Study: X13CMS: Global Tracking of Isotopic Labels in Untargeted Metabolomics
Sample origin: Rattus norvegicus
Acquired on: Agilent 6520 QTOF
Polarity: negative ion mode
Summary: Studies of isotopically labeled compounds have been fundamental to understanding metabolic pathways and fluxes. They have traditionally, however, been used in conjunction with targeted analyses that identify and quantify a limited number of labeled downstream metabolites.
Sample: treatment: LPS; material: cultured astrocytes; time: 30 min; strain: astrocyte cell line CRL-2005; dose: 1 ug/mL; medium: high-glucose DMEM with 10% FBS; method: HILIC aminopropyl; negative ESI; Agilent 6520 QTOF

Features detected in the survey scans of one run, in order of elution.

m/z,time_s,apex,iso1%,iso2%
214.835,1298,3.1e3,-,-
786.504,1298,2.8e3,-,-
563.582,1298,2.7e3,-,-
390.707,1299,3.6e3,-,-
531.608,1300,3.6e3,-,-
497.673,1300,2.7e3,-,-
388.709,1301,1.0e4,-,-
784.511,1301,3.6e3,-,-
532.605,1301,3.3e3,-,-
212.838,1303,1.3e4,-,-
795.445,1303,2.8e3,-,-
793.460,1304,3.5e3,-,-
130.956,1304,3.3e3,-,-
597.552,1307,2.5e3,-,-
810.394,1308,6.8e3,-,-
808.396,1308,5.3e3,-,-
694.474,1308,2.7e3,-,-
805.435,1308,2.5e3,-,-
574.564,1309,6.6e3,-,-
812.390,1309,6.3e3,-,-
814.390,1309,4.2e3,-,-
806.404,1310,2.9e3,-,-
518.603,1311,1.1e4,8,79
576.560,1311,1.0e4,13,96
516.605,1311,8.4e3,-,-
580.554,1311,5.2e3,-,-
522.596,1311,4.7e3,-,-
634.519,1311,4.1e3,32,99
514.608,1311,3.1e3,-,-
464.637,1312,3.6e3,-,-
638.513,1312,2.6e3,-,-
692.478,1312,2.5e3,43,-
458.647,1313,9.1e3,-,-
402.686,1313,7.8e3,-,-
398.692,1313,3.5e3,-,-
456.650,1313,3.2e3,-,-
102.956,1313,3.1e3,-,-
460.644,1314,1.1e4,-,-
462.641,1314,7.6e3,-,-
826.367,1314,5.1e3,-,-
828.365,1314,5.1e3,-,-
404.683,1314,4.4e3,-,-
824.371,1314,4.2e3,-,-
830.365,1314,4.1e3,-,-
346.725,1314,4.0e3,-,-
342.731,1316,9.5e3,-,-
592.535,1316,8.7e3,-,-
400.689,1316,7.5e3,-,-
594.532,1316,7.3e3,-,-
650.492,1316,3.4e3,35,105
614.514,1316,2.5e3,55,-
590.537,1317,5.3e3,-,-
844.338,1317,4.6e3,-,-
596.529,1317,4.5e3,-,-
654.486,1317,2.8e3,-,-
710.448,1317,2.5e3,36,76
842.342,1318,4.7e3,-,-
846.339,1318,3.5e3,-,-
840.345,1318,3.4e3,-,-
534.576,1319,8.3e3,-,-
858.312,1319,4.2e3,-,-
598.531,1319,2.6e3,-,-
726.423,1319,2.5e3,33,-
724.424,1319,2.5e3,-,-
344.728,1320,8.2e3,-,-
536.573,1320,7.5e3,-,-
474.621,1320,7.3e3,-,-
288.767,1320,6.5e3,-,-
223.041,1320,5.9e3,-,-
340.734,1320,4.5e3,-,-
856.320,1320,2.9e3,-,-
532.580,1321,5.9e3,-,-
666.468,1321,3.5e3,-,-
670.464,1321,3.0e3,-,-
480.611,1321,3.0e3,-,-
862.312,1321,3.0e3,-,-
538.571,1322,3.8e3,-,-
608.509,1323,7.0e3,-,-
472.624,1323,2.8e3,-,-
476.618,1323,8.6e3,-,-
606.512,1323,4.7e3,-,-
610.505,1324,6.8e3,-,-
420.657,1324,4.2e3,-,-
554.545,1324,3.6e3,-,-
478.615,1325,7.0e3,-,-
360.702,1325,6.9e3,-,-
860.313,1325,3.8e3,-,-
668.465,1325,3.6e3,-,-
418.660,1326,7.0e3,-,-
876.286,1326,3.6e3,-,-
638.475,1326,2.7e3,-,-
224.817,1327,7.9e3,-,-
416.662,1327,6.9e3,-,-
494.589,1327,6.4e3,-,-
548.553,1327,5.4e3,-,-
612.503,1327,4.3e3,-,-
878.286,1327,3.1e3,-,-
414.666,1327,2.8e3,-,-
872.299,1327,2.8e3,-,-
492.592,1328,8.3e3,-,-
